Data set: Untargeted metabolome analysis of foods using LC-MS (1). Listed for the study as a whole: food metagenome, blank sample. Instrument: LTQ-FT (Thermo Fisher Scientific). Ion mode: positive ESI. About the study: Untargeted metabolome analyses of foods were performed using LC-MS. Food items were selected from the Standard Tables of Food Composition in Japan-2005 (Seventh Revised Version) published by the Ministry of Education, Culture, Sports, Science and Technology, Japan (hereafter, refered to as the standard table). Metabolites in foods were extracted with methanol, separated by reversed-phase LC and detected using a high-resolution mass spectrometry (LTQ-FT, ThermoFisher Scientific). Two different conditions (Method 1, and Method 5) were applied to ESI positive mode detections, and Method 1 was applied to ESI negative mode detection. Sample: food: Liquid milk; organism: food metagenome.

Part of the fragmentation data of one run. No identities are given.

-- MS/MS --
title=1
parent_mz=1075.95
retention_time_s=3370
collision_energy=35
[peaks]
add_peak(1034.1427, 100);
add_peak(1018.8231, 98);
add_peak(732.0876, 84)

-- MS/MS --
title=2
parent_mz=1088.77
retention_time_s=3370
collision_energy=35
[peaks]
add_peak(676.3951, 100);
add_peak(941.1310, 58);
add_peak(449.3427, 49);
add_peak(682.4182, 48);
add_peak(1045.9713, 29)

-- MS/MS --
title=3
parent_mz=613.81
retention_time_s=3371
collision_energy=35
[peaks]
add_peak(613.8175, 100);
add_peak(605.1125, 60);
add_peak(550.8847, 53);
add_peak(596.6924, 46);
add_peak(427.9845, 30);
add_peak(457.2849, 22);
add_peak(577.1979, 18);
add_peak(382.8276, 13);
add_peak(595.6360, 12);
add_peak(506.0598, 10)

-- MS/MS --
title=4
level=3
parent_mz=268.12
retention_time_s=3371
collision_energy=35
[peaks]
add_peak(212.0813, 100);
add_peak(252.0921, 4)

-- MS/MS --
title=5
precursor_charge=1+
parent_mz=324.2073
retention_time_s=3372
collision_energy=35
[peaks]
add_peak(268.1523, 100)

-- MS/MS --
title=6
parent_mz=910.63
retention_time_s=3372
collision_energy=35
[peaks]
add_peak(772.0457, 100);
add_peak(868.3997, 86);
add_peak(826.4659, 51);
add_peak(886.2311, 51);
add_peak(854.8179, 48);
add_peak(889.9357, 48);
add_peak(875.7966, 44);
add_peak(594.2103, 29);
add_peak(742.6401, 22);
add_peak(802.3265, 15)

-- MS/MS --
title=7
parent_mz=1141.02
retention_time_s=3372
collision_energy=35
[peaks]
add_peak(1052.6921, 100);
add_peak(916.0773, 92);
add_peak(981.1058, 65);
add_peak(1027.6312, 57);
add_peak(1120.9299, 42);
add_peak(1082.6768, 41);
add_peak(942.2043, 36);
add_peak(457.5254, 34);
add_peak(795.9500, 33);
add_peak(955.8175, 20)

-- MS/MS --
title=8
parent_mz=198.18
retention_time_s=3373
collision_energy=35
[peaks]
add_peak(96.9318, 100);
add_peak(107.1054, 99);
add_peak(82.9275, 87);
add_peak(110.9900, 72);
add_peak(95.0323, 70);
add_peak(156.1916, 55);
add_peak(156.9491, 50);
add_peak(179.9634, 48);
add_peak(93.0953, 41);
add_peak(86.0101, 26)

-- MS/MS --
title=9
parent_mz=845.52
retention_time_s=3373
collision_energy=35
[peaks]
add_peak(773.0782, 100);
add_peak(711.9177, 65);
add_peak(801.6943, 51);
add_peak(743.6619, 45);
add_peak(451.2988, 22);
add_peak(806.8062, 19);
add_peak(266.7077, 17);
add_peak(730.8218, 16)

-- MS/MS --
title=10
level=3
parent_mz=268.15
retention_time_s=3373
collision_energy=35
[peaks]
add_peak(212.1107, 100);
add_peak(252.2752, 4)

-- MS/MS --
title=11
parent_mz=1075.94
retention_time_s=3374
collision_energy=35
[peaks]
add_peak(1009.6650, 100);
add_peak(792.6241, 42);
add_peak(863.6982, 29);
add_peak(624.5422, 27);
add_peak(725.2515, 26);
add_peak(857.8011, 12);
add_peak(429.3019, 11);
add_peak(864.5166, 11);
add_peak(638.3473, 9);
add_peak(673.3319, 6)

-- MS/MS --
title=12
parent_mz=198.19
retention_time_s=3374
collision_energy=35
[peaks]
add_peak(80.9798, 100);
add_peak(97.0337, 98);
add_peak(114.0033, 86);
add_peak(92.9339, 81);
add_peak(121.0187, 76);
add_peak(128.0942, 70);
add_peak(94.9897, 66);
add_peak(180.0169, 62);
add_peak(156.1966, 60);
add_peak(111.0389, 59)

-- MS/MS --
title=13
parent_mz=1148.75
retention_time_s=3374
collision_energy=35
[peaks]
add_peak(608.1073, 100);
add_peak(980.7959, 50);
add_peak(491.4439, 41);
add_peak(950.3214, 30);
add_peak(902.1211, 30);
add_peak(1018.6846, 18);
add_peak(661.3994, 11);
add_peak(1110.5375, 9)

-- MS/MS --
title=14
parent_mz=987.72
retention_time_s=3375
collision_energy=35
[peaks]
add_peak(939.8129, 100);
add_peak(627.1624, 71);
add_peak(970.7183, 64);
add_peak(719.3650, 64);
add_peak(609.2915, 41);
add_peak(732.0883, 39);
add_peak(743.5810, 39);
add_peak(795.7939, 26);
add_peak(909.9030, 17);
add_peak(898.5109, 13)

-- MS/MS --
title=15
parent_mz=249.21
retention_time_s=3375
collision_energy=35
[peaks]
add_peak(173.0240, 100);
add_peak(114.8538, 42);
add_peak(231.0945, 16);
add_peak(116.8986, 16);
add_peak(101.0347, 9);
add_peak(191.1202, 6)

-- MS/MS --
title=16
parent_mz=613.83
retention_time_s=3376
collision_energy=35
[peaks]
add_peak(539.2061, 100);
add_peak(592.6001, 68);
add_peak(577.1042, 66);
add_peak(434.2608, 58);
add_peak(596.3747, 32);
add_peak(272.2794, 31);
add_peak(530.9539, 28);
add_peak(308.2806, 27);
add_peak(597.2608, 25);
add_peak(433.0278, 24)

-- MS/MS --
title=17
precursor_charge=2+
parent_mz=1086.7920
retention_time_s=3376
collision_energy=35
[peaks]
add_peak(1994.8547, 100);
add_peak(1990.1682, 92);
add_peak(1921.9119, 33);
add_peak(1950.4866, 33);
add_peak(1998.9210, 28);
add_peak(1939.2551, 22);
add_peak(1975.4462, 22);
add_peak(1973.5847, 12);
add_peak(1979.4597, 11);
add_peak(1976.8977, 11)

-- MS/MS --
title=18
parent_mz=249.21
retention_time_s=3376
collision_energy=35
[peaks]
add_peak(173.0936, 100);
add_peak(114.8375, 50);
add_peak(231.1333, 27);
add_peak(116.9709, 12);
add_peak(100.8869, 9);
add_peak(174.9147, 8)

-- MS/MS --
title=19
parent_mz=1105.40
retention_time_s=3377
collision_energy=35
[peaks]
add_peak(554.2593, 100);
add_peak(1035.7723, 96);
add_peak(759.2766, 77);
add_peak(1078.6786, 60)

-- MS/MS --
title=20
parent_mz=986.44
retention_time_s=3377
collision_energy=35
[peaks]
add_peak(971.9154, 100);
add_peak(942.9385, 76);
add_peak(940.4553, 70);
add_peak(956.7542, 70);
add_peak(844.9351, 58);
add_peak(754.4453, 56);
add_peak(920.5436, 55);
add_peak(791.8394, 42);
add_peak(850.5355, 35);
add_peak(958.0774, 34)

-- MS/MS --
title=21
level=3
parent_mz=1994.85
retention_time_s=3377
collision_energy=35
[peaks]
add_peak(1960.0051, 100);
add_peak(1954.5051, 85);
add_peak(1895.0415, 67);
add_peak(1988.0627, 64);
add_peak(1932.6760, 48);
add_peak(1976.7966, 43);
add_peak(1938.8628, 34);
add_peak(1870.6907, 32);
add_peak(1974.8059, 30);
add_peak(1936.6472, 28)

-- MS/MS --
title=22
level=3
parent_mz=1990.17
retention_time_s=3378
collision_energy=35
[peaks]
add_peak(1906.5496, 100);
add_peak(1915.7610, 69);
add_peak(1977.3501, 56);
add_peak(1955.8389, 50);
add_peak(1951.3413, 47);
add_peak(1845.4119, 29);
add_peak(1966.4502, 27);
add_peak(1934.4045, 24);
add_peak(1971.9578, 20);
add_peak(1984.0374, 20)

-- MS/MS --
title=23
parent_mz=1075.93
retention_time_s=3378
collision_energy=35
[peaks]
add_peak(799.2101, 100);
add_peak(1034.6970, 94);
add_peak(819.4857, 82);
add_peak(1054.4064, 42);
add_peak(719.8179, 40);
add_peak(930.8990, 35);
add_peak(734.9016, 27);
add_peak(714.7528, 19);
add_peak(1025.6781, 16);
add_peak(1044.4119, 16)

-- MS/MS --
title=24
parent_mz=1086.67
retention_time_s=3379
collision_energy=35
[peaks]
add_peak(1032.7539, 100);
add_peak(1006.9082, 75);
add_peak(1014.4331, 72);
add_peak(1007.9204, 26);
add_peak(789.2509, 17);
add_peak(449.1959, 5)

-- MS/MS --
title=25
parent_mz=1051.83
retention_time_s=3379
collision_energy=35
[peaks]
add_peak(1028.7332, 100);
add_peak(978.8684, 47);
add_peak(681.1136, 41);
add_peak(996.5796, 40);
add_peak(862.9152, 34)

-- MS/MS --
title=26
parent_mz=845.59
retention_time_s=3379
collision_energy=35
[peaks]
add_peak(818.8229, 100);
add_peak(744.0502, 35);
add_peak(714.3994, 24);
add_peak(788.2042, 24);
add_peak(492.5741, 22);
add_peak(533.2770, 19);
add_peak(756.1363, 18);
add_peak(781.8528, 16);
add_peak(353.3037, 12)

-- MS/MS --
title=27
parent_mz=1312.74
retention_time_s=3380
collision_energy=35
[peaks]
add_peak(1099.2372, 100);
add_peak(940.8112, 29);
add_peak(1008.5367, 22);
add_peak(932.4369, 20);
add_peak(985.3605, 12)

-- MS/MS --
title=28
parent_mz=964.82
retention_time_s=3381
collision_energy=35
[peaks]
add_peak(937.9446, 100);
add_peak(947.5219, 27);
add_peak(871.3574, 25);
add_peak(761.4908, 16);
add_peak(872.9759, 14);
add_peak(936.5084, 14);
add_peak(897.8264, 14);
add_peak(898.4966, 11);
add_peak(769.3942, 10);
add_peak(837.5236, 9)

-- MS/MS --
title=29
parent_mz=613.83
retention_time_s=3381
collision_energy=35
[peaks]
add_peak(491.3409, 100);
add_peak(485.6891, 98);
add_peak(433.2244, 77);
add_peak(516.0781, 76);
add_peak(596.0910, 68);
add_peak(442.2110, 67);
add_peak(576.1426, 55);
add_peak(434.2740, 48);
add_peak(336.8873, 34);
add_peak(577.0059, 29)

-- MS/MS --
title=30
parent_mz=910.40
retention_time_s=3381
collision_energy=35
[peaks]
add_peak(892.2668, 100);
add_peak(763.2120, 26);
add_peak(889.2839, 24);
add_peak(864.5275, 20);
add_peak(316.1742, 13);
add_peak(792.1293, 12);
add_peak(807.6576, 11);
add_peak(872.4395, 10);
add_peak(899.0513, 7);
add_peak(895.7535, 6)
